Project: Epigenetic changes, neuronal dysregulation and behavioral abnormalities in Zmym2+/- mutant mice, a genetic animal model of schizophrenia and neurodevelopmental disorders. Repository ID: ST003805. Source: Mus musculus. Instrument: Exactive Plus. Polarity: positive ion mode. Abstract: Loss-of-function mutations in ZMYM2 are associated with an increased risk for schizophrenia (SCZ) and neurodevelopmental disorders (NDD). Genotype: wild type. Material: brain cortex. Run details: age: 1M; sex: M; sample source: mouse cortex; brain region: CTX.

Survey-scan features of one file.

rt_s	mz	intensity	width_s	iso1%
580	841.723	5.8e5	3	66
580	733.589	5.1e5	5	-
580	798.601	4.4e5	4	60
580	900.650	1.2e5	2	-
580	729.607	1.1e5	9	-
580	559.513	9.7e4	13	-
580	456.369	9.4e4	24	-
580	383.352	9.0e4	25	-
580	584.452	8.1e4	10	-
580	688.621	8.0e4	5	-
580	791.561	7.7e4	4	-
580	564.430	7.6e4	3	-
580	484.400	1.4e5	28	-
580	472.400	1.3e5	4	-
580	868.735	1.0e5	3	-
580	612.484	8.2e4	7	-
580	638.608	8.2e4	3	-
580	648.627	3.0e5	5	48
580	742.619	2.3e5	8	40
580	555.535	2.2e5	3	41
580	666.639	1.7e5	3	44
580	586.577	1.1e5	4	-
580	726.624	9.4e4	3	-
580	355.284	8.6e4	17	-
580	444.368	8.1e4	35	-
580	297.279	7.8e4	22	-
580	710.473	3.3e5	4	46
580	819.694	3.2e5	3	64
580	630.618	1.8e5	3	59
580	909.531	1.6e5	5	45
580	744.633	1.4e5	10	60
580	843.730	1.3e5	3	-
580	278.233	1.1e5	24	-
580	568.458	1.0e5	7	-
580	917.642	1.0e5	4	-
580	788.659	8.4e4	1	-
580	626.499	8.1e4	32	-
580	640.551	7.8e4	8	-
580	407.352	7.1e4	3	-
581	818.538	2.2e5	4	49
581	577.517	1.3e5	4	-
581	425.363	1.2e5	12	-
581	886.525	1.1e5	3	-
581	584.525	8.4e4	17	-
581	785.615	7.8e4	3	-
581	372.320	7.4e4	3	-
581	892.541	1.1e5	4	81
581	299.258	7.3e4	29	-
581	728.604	2.0e5	5	-
581	432.885	7.9e4	7	-
581	710.592	7.6e4	4	-
581	852.632	4.6e5	3	51
581	845.718	1.4e5	3	47
581	635.617	1.2e5	3	-
581	701.412	1.2e5	12	-
581	598.505	1.1e5	8	-
581	355.321	1.0e5	31	-
581	652.624	8.5e4	4	-
581	640.515	8.4e4	18	-
581	486.416	8.0e4	27	-
581	458.421	7.4e4	181	-
582	634.613	2.0e5	4	-
582	598.468	1.1e5	13	-
583	827.574	1.8e5	4	-
583	484.436	8.7e4	264	-
583	820.594	7.9e4	8	-
583	846.598	2.2e5	3	53
583	862.557	8.6e4	6	-
583	809.612	7.3e5	3	-
583	888.645	4.1e5	3	50
583	451.451	9.8e4	5	-
583	655.598	9.2e4	6	-
583	624.520	7.1e4	11	-
584	778.573	6.3e5	6	51
584	862.674	5.2e5	3	51
584	826.570	3.5e5	5	-
584	665.591	2.1e5	3	35
584	840.691	1.7e5	3	52
584	678.603	1.6e5	3	42
584	798.637	1.5e5	6	58
584	468.478	1.2e5	5	-
584	762.638	9.4e4	4	-
584	848.554	9.1e4	4	-
584	973.624	9.1e4	2	-
584	800.554	1.9e5	6	55
584	793.615	1.7e5	5	57
584	598.544	7.4e4	3	-
584	669.543	4.7e5	3	44
584	923.608	2.9e5	6	52
584	477.370	9.5e4	42	-
584	635.502	6.7e5	5	41
584	796.585	3.0e5	4	42
584	829.590	7.6e4	4	-
585	786.682	6.2e5	3	-
585	848.657	3.7e5	5	67
585	630.595	1.5e5	5	-
585	878.640	1.3e5	3	-
585	894.627	1.1e5	3	-
585	597.546	1.1e5	5	-
585	854.604	7.2e4	5	-
585	832.612	1.2e5	3	63
585	246.206	8.5e4	16	-
585	314.277	1.2e5	8	-
585	906.618	1.3e5	6	-
586	612.593	2.2e5	4	37
586	596.561	1.8e5	3	40
586	598.578	1.3e5	3	43
586	721.596	1.2e5	7	-
586	654.568	9.3e4	5	-
586	580.603	8.1e4	3	-
586	563.541	7.6e4	4	-
586	603.533	6.8e5	4	42
586	601.517	4.7e5	3	36
586	581.551	4.7e5	3	34
586	844.607	3.0e5	6	49
586	610.578	1.4e5	4	43
586	830.604	1.0e5	6	50
586	722.598	9.6e4	7	-
587	651.534	1.8e5	3	-
587	624.236	7.6e4	3	-
587	360.324	1.7e5	10	-
587	554.462	1.4e5	9	-
587	646.577	1.2e5	3	46
587	907.621	7.4e4	6	-
587	920.644	2.0e5	4	55
587	426.319	9.7e4	4	66
588	999.289	1.1e5	3	75
588	998.290	1.0e5	3	-
588	686.439	9.6e4	10	-
588	851.641	8.2e4	2	-
588	903.654	1.4e5	3	62
588	656.597	1.1e5	3	56
589	653.548	1.3e5	3	-
589	744.590	2.3e5	5	55
589	569.434	1.2e5	9	-
589	691.506	9.5e4	3	-
589	684.593	8.5e4	3	-
589	561.486	7.8e4	4	-
589	816.691	5.0e5	5	41
589	675.533	3.8e5	3	52
589	824.654	3.8e5	3	55
589	828.587	3.0e5	3	56
589	670.577	2.5e5	3	57
589	780.667	1.4e5	3	-
589	850.570	1.4e5	3	55
589	553.460	3.3e5	11	-
589	556.530	1.1e5	6	36
589	922.771	7.9e4	8	65
590	577.481	1.1e5	13	-
590	800.617	2.3e5	8	54
590	836.633	1.0e5	3	-
590	670.547	1.3e5	3	-
591	665.591	1.0e5	4	-
591	732.648	9.3e4	4	-
591	661.517	4.3e5	3	38
591	677.548	2.3e5	3	48
591	660.569	1.0e5	2	53
591	804.264	9.6e4	6	-
591	604.603	2.9e5	3	50
591	864.646	2.6e5	8	56
591	909.653	1.9e5	4	41
591	952.614	1.4e5	4	64
592	846.680	5.6e5	3	56
592	804.648	1.9e5	4	-
592	672.593	1.4e5	5	-
592	605.550	1.7e5	4	44
592	272.259	8.2e4	36	-
592	686.609	7.8e4	4	-
592	824.698	2.9e5	4	57
592	627.533	1.6e5	4	-
592	908.650	2.8e5	3	-
592	805.651	1.1e5	3	49
592	498.452	8.3e4	37	-
593	695.559	4.3e5	3	44
593	690.603	3.7e5	3	60
593	339.289	2.2e5	5	27
593	855.691	1.8e5	3	69
593	704.619	1.6e5	3	55
593	526.447	1.2e5	293	-
593	636.593	9.4e4	3	-
593	890.665	8.1e4	3	72
593	935.653	3.6e5	4	-
593	572.525	3.0e5	7	47
593	744.635	1.2e5	7	-
593	930.635	9.6e4	2	-
593	963.692	7.5e4	3	-
593	806.570	7.3e4	16	-
593	789.685	3.7e5	3	57
593	919.665	1.8e5	3	29
593	848.167	1.1e5	2	-
593	528.426	9.4e4	3	-
593	839.703	8.6e4	2	-
593	666.640	2.8e5	3	56
593	912.644	1.7e5	3	-
593	660.593	1.2e5	3	-
593	929.636	8.8e4	3	-
593	785.670	8.7e4	5	-
593	584.453	7.3e4	9	-
594	646.577	2.0e5	3	43
594	651.533	1.5e5	4	-
